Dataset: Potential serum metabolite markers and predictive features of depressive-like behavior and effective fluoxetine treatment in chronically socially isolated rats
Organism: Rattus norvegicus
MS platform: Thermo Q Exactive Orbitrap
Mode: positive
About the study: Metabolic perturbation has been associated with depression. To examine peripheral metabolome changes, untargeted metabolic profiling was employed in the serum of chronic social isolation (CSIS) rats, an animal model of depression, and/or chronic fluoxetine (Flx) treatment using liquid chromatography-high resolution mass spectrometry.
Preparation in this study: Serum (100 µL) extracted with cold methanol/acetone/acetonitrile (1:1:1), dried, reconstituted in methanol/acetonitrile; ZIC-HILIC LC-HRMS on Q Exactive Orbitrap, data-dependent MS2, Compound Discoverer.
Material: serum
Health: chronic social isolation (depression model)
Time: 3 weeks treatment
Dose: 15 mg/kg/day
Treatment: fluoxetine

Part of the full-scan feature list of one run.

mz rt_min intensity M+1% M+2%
202.9938 22.30 3.6e4 - -
98.9607 22.30 3.0e4 - -
184.0172 22.30 3.0e4 - -
143.9582 22.30 2.8e4 - -
132.5309 22.30 2.8e4 - -
112.0178 22.30 2.6e4 - -
215.9830 22.30 2.6e4 - -
156.9904 22.30 2.4e4 - -
83.0499 22.30 1.9e4 - -
187.1260 22.30 1.9e4 - -
118.0860 22.36 1.2e6 - -
320.2170 22.36 1.9e5 14 -
182.0219 22.36 7.1e4 - -
143.9806 22.36 5.3e4 - -
111.0200 22.36 3.7e4 - -
188.9782 22.36 3.6e4 - -
157.9739 22.36 3.0e4 - -
238.0817 22.36 2.6e4 - -
142.9909 22.36 1.9e4 - -
166.9985 22.41 2.4e4 - -
354.9308 22.52 1.8e4 - -
64.0158 22.57 7.8e5 - -
75.0997 22.57 9.6e4 - -
167.9982 22.57 2.0e4 - -
205.0411 22.57 1.8e4 - -
165.1118 22.63 2.1e4 - -
181.1219 22.63 1.8e4 - -
83.0215 22.63 1.8e4 - -
114.0660 22.68 4.8e5 - -
185.9830 22.68 4.7e4 - -
199.9986 22.68 2.6e4 - -
149.0230 22.68 1.8e4 - -
251.1592 22.74 5.4e4 - -
140.9854 22.74 3.1e4 - -
134.0597 22.74 2.0e4 - -
189.0729 22.79 6.7e4 - -
388.3410 22.79 3.8e4 - -
234.9271 22.79 3.0e4 - -
84.0572 22.85 4.0e5 - -
391.2832 22.85 6.5e4 - -
126.0911 22.85 3.7e4 - -
83.0799 22.85 3.4e4 - -
223.9611 22.85 2.8e4 - -
125.0425 22.85 1.9e4 - -
114.0911 22.90 3.1e5 - -
141.1132 22.90 2.6e5 - -
151.0962 22.90 2.2e5 - -
61.0286 22.90 2.0e5 - -
201.9905 22.90 1.9e5 - -
128.9505 22.90 1.6e5 - -
240.1055 22.90 9.4e4 - -
97.9681 22.90 8.3e4 - -
89.0707 22.90 7.2e4 - -
413.2650 22.90 5.0e4 - -
312.9420 22.90 3.9e4 - -
130.5331 22.90 3.7e4 - -
129.9583 22.90 3.7e4 - -
183.9816 22.90 2.9e4 - -
198.0320 22.90 2.9e4 - -
287.8878 22.90 2.8e4 - -
238.0821 22.90 2.7e4 - -
196.9910 22.90 2.7e4 - -
89.5064 22.90 2.5e4 - -
199.9748 22.90 2.4e4 - -
178.0859 22.90 2.2e4 - -
96.9602 22.90 2.2e4 - -
124.0823 22.90 1.9e4 - -
114.9468 22.90 1.7e4 - -
224.0111 22.96 1.4e6 6 -
61.0398 22.96 1.2e6 - -
118.0860 22.96 1.2e6 - -
84.0806 22.96 9.8e5 - -
196.0164 22.96 7.8e5 6 -
114.0660 22.96 5.2e5 - -
180.0214 22.96 5.1e5 4 -
146.9800 22.96 4.8e5 - -
180.9894 22.96 4.2e5 7 13
141.9579 22.96 3.7e5 - -
169.9769 22.96 3.1e5 - -
153.0106 22.96 3.0e5 7 -
102.0548 22.96 2.9e5 - -
155.9735 22.96 2.9e5 - -
60.0445 22.96 2.6e5 - -
195.0051 22.96 2.5e5 8 12
238.0267 22.96 2.4e5 - -
137.9871 22.96 2.1e5 - -
79.0289 22.96 1.9e5 - -
152.9946 22.96 1.7e5 - -
328.9144 22.96 1.6e5 - -
67.0417 22.96 1.6e5 - -
213.9824 22.96 1.2e5 - -
183.9851 22.96 9.7e4 - -
111.9842 22.96 9.7e4 - -
216.0062 22.96 8.3e4 - -
342.9301 22.96 7.6e4 - -
222.0159 22.96 7.2e4 - -
371.3144 22.96 7.2e4 - -
172.9559 22.96 5.6e4 - -
331.9139 22.96 5.2e4 - -
194.0211 22.96 5.2e4 - -
156.1380 22.96 4.3e4 - -
132.0029 22.96 4.2e4 - -
139.9984 22.96 4.2e4 - -
402.9010 22.96 4.0e4 - -
243.0169 22.96 3.5e4 - -
355.8752 22.96 3.3e4 - -
174.9530 22.96 2.8e4 - -
318.8856 22.96 2.8e4 - -
250.9717 22.96 2.6e4 - -
109.0222 22.96 2.6e4 - -
139.9954 22.96 2.5e4 - -
133.0856 22.96 2.3e4 - -
225.1955 22.96 2.2e4 - -
167.9817 22.96 2.1e4 - -
190.0706 22.96 2.0e4 - -
86.0234 22.96 2.0e4 - -
139.9627 22.96 2.0e4 - -
376.3196 22.96 1.9e4 - -
294.9380 22.96 1.8e4 - -
241.0929 22.96 1.8e4 - -
138.9950 23.01 1.2e6 1 -
144.9819 23.01 1.1e6 - -
64.0159 23.01 1.0e6 - -
110.0198 23.01 4.0e5 - -
157.0056 23.01 2.0e5 - -
113.9632 23.01 1.7e5 - -
209.9456 23.01 1.1e5 - -
179.0137 23.01 8.1e4 - -
136.9998 23.01 6.3e4 - -
111.0915 23.01 4.3e4 - -
249.1049 23.01 4.3e4 - -
372.9403 23.01 3.9e4 - -
215.9794 23.01 3.4e4 - -
276.1950 23.01 2.5e4 - -
210.1120 23.01 1.9e4 - -
129.0696 23.01 1.8e4 - -
168.1016 23.01 1.8e4 - -
155.9902 23.07 6.8e4 - -
83.0805 23.07 5.4e4 - -
110.5215 23.07 4.6e4 - -
194.0371 23.07 4.4e4 - -
178.0262 23.07 3.5e4 - -
151.0153 23.07 2.5e4 - -
392.2862 23.07 2.3e4 - -
241.0009 23.07 2.2e4 - -
150.0911 23.07 2.2e4 - -
145.0492 23.07 2.1e4 - -
153.9783 23.07 1.9e4 - -
193.1431 23.07 1.8e4 - -
496.3385 23.07 1.7e4 - -
130.1588 23.12 5.0e5 - -
100.0721 23.12 3.4e4 - -
90.0548 23.18 4.9e5 - -
75.0916 23.18 1.7e5 - -
89.0594 23.35 2.0e4 - -
242.9248 23.35 1.8e4 - -
167.9982 23.35 1.8e4 - -
83.0719 23.40 2.1e4 - -
172.0576 23.62 2.1e4 - -
72.0443 23.68 2.1e4 - -
254.0932 23.68 1.9e4 - -
84.0806 23.73 9.3e5 - -
132.1016 23.73 5.9e5 - -
114.0660 23.73 4.8e5 - -
74.0599 23.73 4.1e5 - -
122.0789 23.73 7.2e4 - -
131.1622 23.73 5.8e4 - -
81.0471 23.73 3.6e4 - -
195.9931 23.73 3.0e4 - -
270.9768 23.73 2.3e4 - -
169.0967 23.73 2.0e4 - -
354.9309 23.73 1.8e4 - -
90.0548 23.79 4.5e5 - -
61.0285 23.79 2.0e5 - -
105.0422 23.84 7.5e5 - -
114.0911 23.84 2.9e5 - -
193.9732 23.84 2.0e4 - -
134.0809 23.84 2.0e4 - -
123.0913 23.95 2.1e4 - -
123.0550 24.01 7.2e5 - -
90.0548 24.01 4.5e5 - -
102.0548 24.01 2.5e5 - -
135.0025 24.01 9.7e4 - -
236.0831 24.01 4.8e4 - -
238.0822 24.01 2.6e4 - -
149.0230 24.01 1.8e4 - -
118.0860 24.06 1.1e6 - -
88.0755 24.06 1.1e6 - -
132.1016 24.06 5.8e5 - -
141.1132 24.06 2.7e5 - -
124.0886 24.06 2.0e5 - -
83.0519 24.06 7.3e4 - -
256.1748 24.06 2.8e4 - -
236.1637 24.06 2.1e4 - -
162.9841 24.06 2.0e4 - -
105.9627 24.06 1.7e4 - -
208.1328 24.06 1.7e4 - -
190.9789 24.12 7.4e5 6 52
194.9747 24.12 2.7e5 5 -
204.9945 24.12 2.2e5 7 58
